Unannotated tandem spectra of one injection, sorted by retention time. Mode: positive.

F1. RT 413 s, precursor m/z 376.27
above 40% of base peak: 376.27
10-40%: 209.17, 218.17, 275.20, 292.23, 302.21
below 10%: 125.14

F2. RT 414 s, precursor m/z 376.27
above 40% of base peak: 376.27
10-40%: 209.17, 275.20, 292.23, 302.21
below 10%: 125.14, 218.17

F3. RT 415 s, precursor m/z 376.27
above 40% of base peak: 376.27
10-40%: 209.17, 275.20, 292.23, 302.21
below 10%: 125.14, 218.17

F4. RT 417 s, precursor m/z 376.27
above 40% of base peak: 376.27
10-40%: 209.17, 218.17, 275.20, 292.23, 302.21
below 10%: 125.14

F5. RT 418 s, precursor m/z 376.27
above 40% of base peak: 376.27
10-40%: 209.17, 218.17, 275.20, 292.23, 302.21
below 10%: 126.12

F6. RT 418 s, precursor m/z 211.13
above 40% of base peak: 169.13, 193.12, 211.13
below 10%: 115.13

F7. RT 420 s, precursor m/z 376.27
above 40% of base peak: 376.27
10-40%: 209.17, 218.17, 275.20, 292.23, 302.21
below 10%: 125.14

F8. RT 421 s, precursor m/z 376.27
above 40% of base peak: 376.27
10-40%: 209.17, 292.23, 302.21
below 10%: 126.12, 218.17, 275.20

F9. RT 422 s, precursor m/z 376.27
above 40% of base peak: 376.27
10-40%: 209.17, 275.20, 292.23, 302.21
below 10%: 125.14, 218.17

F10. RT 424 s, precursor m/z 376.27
above 40% of base peak: 376.27
10-40%: 209.17, 275.20, 292.23, 302.21
below 10%: 126.12, 218.17

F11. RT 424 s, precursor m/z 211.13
above 40% of base peak: 169.13, 193.12, 211.13
below 10%: 115.13

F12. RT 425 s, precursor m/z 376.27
above 40% of base peak: 376.27
10-40%: 209.17, 275.20, 292.23, 302.21
below 10%: 125.14, 218.17

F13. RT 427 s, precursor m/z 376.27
above 40% of base peak: 376.27
10-40%: 209.17, 275.20, 292.23, 302.21
below 10%: 125.14, 218.17

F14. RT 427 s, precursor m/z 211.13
above 40% of base peak: 169.13, 193.12, 211.13
below 10%: 115.13

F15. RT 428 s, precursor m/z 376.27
above 40% of base peak: 376.27
10-40%: 209.17, 218.17, 275.20, 292.23, 302.21
below 10%: 125.14

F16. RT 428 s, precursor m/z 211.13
above 40% of base peak: 169.13, 193.12, 211.13
below 10%: 115.13, 167.11

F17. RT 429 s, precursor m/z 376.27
above 40% of base peak: 376.27
10-40%: 209.17, 292.23, 302.21
below 10%: 125.14, 218.17, 275.20

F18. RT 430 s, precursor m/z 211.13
above 40% of base peak: 169.13, 193.12, 211.13
below 10%: 115.13, 167.11

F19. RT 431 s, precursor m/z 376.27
above 40% of base peak: 376.27
10-40%: 209.17, 292.23, 302.21
below 10%: 125.14, 218.17, 275.20

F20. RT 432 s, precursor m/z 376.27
above 40% of base peak: 376.27
10-40%: 209.17, 292.23, 302.21
below 10%: 125.14, 218.17, 275.20

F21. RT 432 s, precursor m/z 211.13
above 40% of base peak: 169.13, 193.12, 211.13
below 10%: 115.13, 167.11

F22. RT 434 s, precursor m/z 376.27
above 40% of base peak: 376.27
10-40%: 209.17, 218.17, 292.23, 302.21
below 10%: 126.12, 275.20

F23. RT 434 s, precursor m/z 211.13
above 40% of base peak: 169.13, 193.12, 211.13
10-40%: 167.11
below 10%: 115.13

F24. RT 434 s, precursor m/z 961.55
above 40% of base peak: 213.16, 961.55
10-40%: 904.52
below 10%: 70.16, 86.19, 314.19, 551.32

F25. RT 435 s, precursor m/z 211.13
above 40% of base peak: 169.13, 193.12, 211.13
below 10%: 115.13, 140.11, 167.11

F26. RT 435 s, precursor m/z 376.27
above 40% of base peak: 376.27
10-40%: 209.17, 292.23, 302.21
below 10%: 125.14, 218.17, 275.20

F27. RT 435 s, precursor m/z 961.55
above 40% of base peak: 213.16, 961.55
10-40%: 905.02
below 10%: 70.17, 86.19, 314.19, 551.33

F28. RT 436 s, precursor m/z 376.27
above 40% of base peak: 376.27
10-40%: 209.17, 275.20, 292.23, 302.21
below 10%: 125.14, 218.17

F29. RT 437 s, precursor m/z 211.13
above 40% of base peak: 169.13, 193.12, 211.13
10-40%: 167.11
below 10%: 115.13

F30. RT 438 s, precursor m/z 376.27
above 40% of base peak: 376.27
10-40%: 209.17, 292.23, 302.21
below 10%: 125.14, 218.17, 275.20

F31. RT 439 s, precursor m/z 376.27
above 40% of base peak: 376.27
10-40%: 209.17, 275.20, 292.23, 302.21
below 10%: 125.14, 218.17

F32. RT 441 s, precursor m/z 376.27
above 40% of base peak: 376.27
10-40%: 209.17, 292.23, 302.21
below 10%: 125.14, 218.17, 275.20

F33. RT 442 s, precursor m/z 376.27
above 40% of base peak: 376.27
10-40%: 209.17, 275.20, 292.23, 302.21
below 10%: 126.12, 218.17

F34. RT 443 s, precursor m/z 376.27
above 40% of base peak: 376.27
10-40%: 209.17, 275.20, 292.23, 302.21
below 10%: 125.14, 218.17

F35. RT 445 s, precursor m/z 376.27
above 40% of base peak: 376.27
10-40%: 209.17, 292.23, 302.21
below 10%: 125.14, 218.17, 275.20

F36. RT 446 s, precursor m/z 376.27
above 40% of base peak: 376.27
10-40%: 209.17, 275.20, 292.23, 302.21
below 10%: 125.14, 218.17

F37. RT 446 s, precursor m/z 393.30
above 40% of base peak: 376.27
10-40%: 292.23, 302.21
below 10%: 209.17

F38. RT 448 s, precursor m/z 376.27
above 40% of base peak: 376.27
10-40%: 209.17, 275.20, 292.23, 302.21
below 10%: 125.14, 218.17

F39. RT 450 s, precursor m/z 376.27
above 40% of base peak: 376.27
10-40%: 209.17, 292.23, 302.21
below 10%: 126.12, 218.17, 275.20

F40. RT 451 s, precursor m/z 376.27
above 40% of base peak: 376.27
10-40%: 209.17, 292.23, 302.21
below 10%: 125.14, 218.17, 275.20

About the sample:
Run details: time: 6 days; material: culture supernatant and cell pellet extract; method: positive mode LC-MS/MS; strain: SCSIO 001680 (strain 63); medium: R5A; run type: medium control
Dataset: Streptomyces sp. SCSIO 001680 associated with nudibranch
Keywords: streptomyces metablom
